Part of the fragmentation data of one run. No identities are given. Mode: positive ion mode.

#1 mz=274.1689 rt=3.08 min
              mz    intensity (%)
         89.0585               44
        102.0659               73
        124.0797               33
        133.0851               73
        146.0864               56
        156.0786               43
        177.1093               32
        199.1199               57
        241.1420               32
        274.1690              100

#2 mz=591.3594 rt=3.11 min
              mz    intensity (%)
         89.0590               14
        133.0866               44
        134.0912               22
        177.1149               31
        221.1371               33
        351.1723               21
        397.2444               16
        547.3361               16
        573.1624               15
        591.3620              100

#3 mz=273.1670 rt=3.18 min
              mz    intensity (%)
        125.0380               30
        153.0094               27
        157.0612               28
        188.0875               28
        191.0901               28
        213.1108               29
        238.1907               27
        252.1367               37
        252.8443               28
        273.1663              100

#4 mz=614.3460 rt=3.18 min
              mz    intensity (%)
        309.1496              100
        310.1378               43
        317.0669               54
        325.7088               35
        334.1143               54
        343.1718               36
        351.1732               84
        354.1956               52
        367.1628               50
        614.3517               73

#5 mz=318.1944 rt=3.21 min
              mz    intensity (%)
         89.0588               71
        102.0688               14
        124.0776               34
        133.0851              100
        134.0882               14
        155.1007               49
        177.1113               46
        199.1239               24
        221.1359               12
        301.1121               11

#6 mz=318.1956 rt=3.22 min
              mz    intensity (%)
         89.0620               75
        125.9978               22
        133.0851              100
        167.0365               31
        177.1120               59
        199.1292               30
        221.1443               32
        245.1275               27
        281.1779               22
        316.2072               37

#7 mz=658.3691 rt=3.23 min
              mz    intensity (%)
        285.1303               44
        286.1366               17
        393.1968               22
        394.1865               37
        395.1911               13
        395.1988               12
        397.1782               13
        656.3358               13
        656.3792               14
        658.3694              100

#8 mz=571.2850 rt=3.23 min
              mz    intensity (%)
        245.0664               14
        285.1347               19
        287.1062               13
        307.1459               37
        308.1544               18
        309.1431              100
        310.1469               36
        311.1475               13
        325.1923               11
        568.4396               12

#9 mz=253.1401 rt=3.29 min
              mz    intensity (%)
        119.0495               16
        131.0841               13
        153.0959               14
        170.1167               13
        171.1372               14
        193.1369               15
        195.0854               14
        235.1372               19
        251.1271               18
        253.1409              100

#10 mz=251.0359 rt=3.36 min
              mz    intensity (%)
         86.0951                6
        109.0285               15
        112.0479                6
        121.0384               13
        124.0838                6
        144.1274                6
        156.9946               51
        157.9966                6
        185.1354                6
        251.0349              100

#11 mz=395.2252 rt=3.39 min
              mz    intensity (%)
         89.0611               75
        133.0858               58
        165.1341               43
        166.0883               60
        188.1021              100
        221.1327               61
        232.1257               66
        350.2510               39
        392.7334               39
        393.2087               44

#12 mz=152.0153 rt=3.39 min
              mz    intensity (%)
         93.0722               11
         95.0521               16
        107.0846               13
        110.0203               16
        117.0710               11
        130.0529               18
        133.0098               15
        135.0904               11
        141.8975               16
        152.0161              100

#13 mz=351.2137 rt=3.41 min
              mz    intensity (%)
        135.0742               48
        167.0800               50
        195.1090               43
        212.0873               56
        279.1791               52
        297.1902               62
        315.1911              100
        316.2048               61
        333.2062               46
        334.1756               52

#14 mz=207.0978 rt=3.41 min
              mz    intensity (%)
        143.8793               32
        143.9890               30
        146.1030               39
        155.2030               41
        171.0775               34
        176.0665               32
        178.1216               31
        197.1050               32
        203.0462               37
        207.1003              100

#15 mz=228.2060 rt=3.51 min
              mz    intensity (%)
         83.0860               86
        105.0323               63
        111.0471               68
        129.0532               93
        147.0645               71
        149.0640              100
        183.1475               94
        191.1074               66
        209.1437               69
        211.0970               75

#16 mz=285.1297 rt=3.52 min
              mz    intensity (%)
        125.9912                8
        184.1721                8
        197.0763                7
        201.0996                8
        214.1074                8
        221.1956                8
        228.1079                8
        267.1550               11
        273.1242                8
        285.1315              100

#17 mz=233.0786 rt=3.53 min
              mz    intensity (%)
        111.0530               21
        114.1304               22
        127.0809               26
        140.0780               21
        159.0982               24
        199.0330               26
        216.1104               23
        217.1042               44
        223.0888               21
        233.0758              100

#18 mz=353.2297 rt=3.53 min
              mz    intensity (%)
        131.0867               60
        189.1222               60
        209.1163               52
        229.0666               55
        251.1277               44
        283.8957               45
        333.2084               72
        337.1674               45
        351.1367               54
        351.2080              100

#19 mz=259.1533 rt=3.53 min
              mz    intensity (%)
        121.1025               50
        129.0915               43
        183.0670               30
        194.0944               30
        203.1251               55
        225.1482               39
        226.1426               30
        242.1452               38
        243.1582               32
        259.1523              100

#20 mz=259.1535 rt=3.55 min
              mz    intensity (%)
         95.0504               55
         98.1194               60
        133.0994               68
        143.1009               52
        152.0887               53
        171.0153               55
        187.0801               59
        225.1494              100
        237.0385               61
        249.1030               52

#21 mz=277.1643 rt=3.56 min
              mz    intensity (%)
        121.0623               62
        125.0904               54
        131.0775               46
        138.1273               70
        218.1079               59
        232.1825              100
        233.1918               47
        255.1221               47
        257.0913               52
        259.1501               58

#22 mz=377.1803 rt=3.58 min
              mz    intensity (%)
        102.0529               50
        157.0867               80
        185.0905               50
        203.0904               75
        213.1069               80
        231.1227               74
        359.1741               80
        360.1732               59
        361.1728               50
        375.2347              100

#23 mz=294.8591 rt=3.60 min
              mz    intensity (%)
        102.0942               48
        123.1181               82
        193.1371               33
        202.1071              100
        209.0701               38
        209.1189               43
        216.1159               42
        223.8218               44
        277.1482              100
        293.1663               36

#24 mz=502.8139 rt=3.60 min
              mz    intensity (%)
         87.0433               46
        103.0368               49
        133.0855              100
        155.1017               39
        177.1089               88
        183.0775               38
        199.1337               38
        225.1062               61
        225.1617               45
        501.3021               67

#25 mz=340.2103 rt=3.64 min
              mz    intensity (%)
        117.0645               51
        125.0917               82
        143.0916               53
        175.1128              100
        217.0900               53
        267.1911               67
        280.1894               53
        301.0685               55
        322.1889               70
        324.2034               67

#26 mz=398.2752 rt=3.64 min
              mz    intensity (%)
        103.0737               28
        119.0885               32
        129.0979               21
        133.0848               28
        147.1005               35
        187.1341               20
        239.1346               30
        354.1916               21
        365.2256               21
        398.2747              100

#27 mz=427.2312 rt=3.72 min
              mz    intensity (%)
         89.0567               62
        103.0760               88
        151.0681               48
        155.1017               68
        166.0938               53
        173.1174              100
        177.1138               54
        198.1533               48
        227.1189               80
        425.1981               78

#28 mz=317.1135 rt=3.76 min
              mz    intensity (%)
        107.0476              100
        108.0535               33
        124.9888               25
        149.0624               27
        185.0398               45
        247.1080               28
        249.0238               29
        280.2127               29
        281.1952               26
        317.1169               69

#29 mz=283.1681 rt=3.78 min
              mz    intensity (%)
         80.9723               35
         86.0656               35
        105.0832               37
        107.0467              100
        108.0519               50
        169.0900               38
        172.1322               36
        189.1246               53
        202.1074               38
        231.1409               37

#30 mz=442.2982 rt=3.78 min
              mz    intensity (%)
        146.0862               37
        175.0946               39
        239.1086               38
        291.1154               38
        402.2524               51
        409.1120               38
        439.9072               57
        440.1905               45
        440.2604               60
        442.2972              100

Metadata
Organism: Homo sapiens
Instrument: maXis
Study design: Forensic study of skin chemistry from swabs of volunteers' hands (fingers and palm) and of their personal objects such as phones, keys and wallets. Samples come from many healthy volunteers, analysed by LC-MS/MS.
Preparation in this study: Moist swabs (50% ethanol) extracted in ethanol-water 1:1; reverse phase C18 LC, positive electrospray on a maXis Impact HD QTOF; amitriptyline as internal standard.
Run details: method: C18 reverse phase, ESI positive, maXis Impact HD; extract: ethanol-water (1:1); material: skin swab, middle finger; clinical group: healthy
Project: Forensic study, swabs of hands and objects, 80 volunteers.
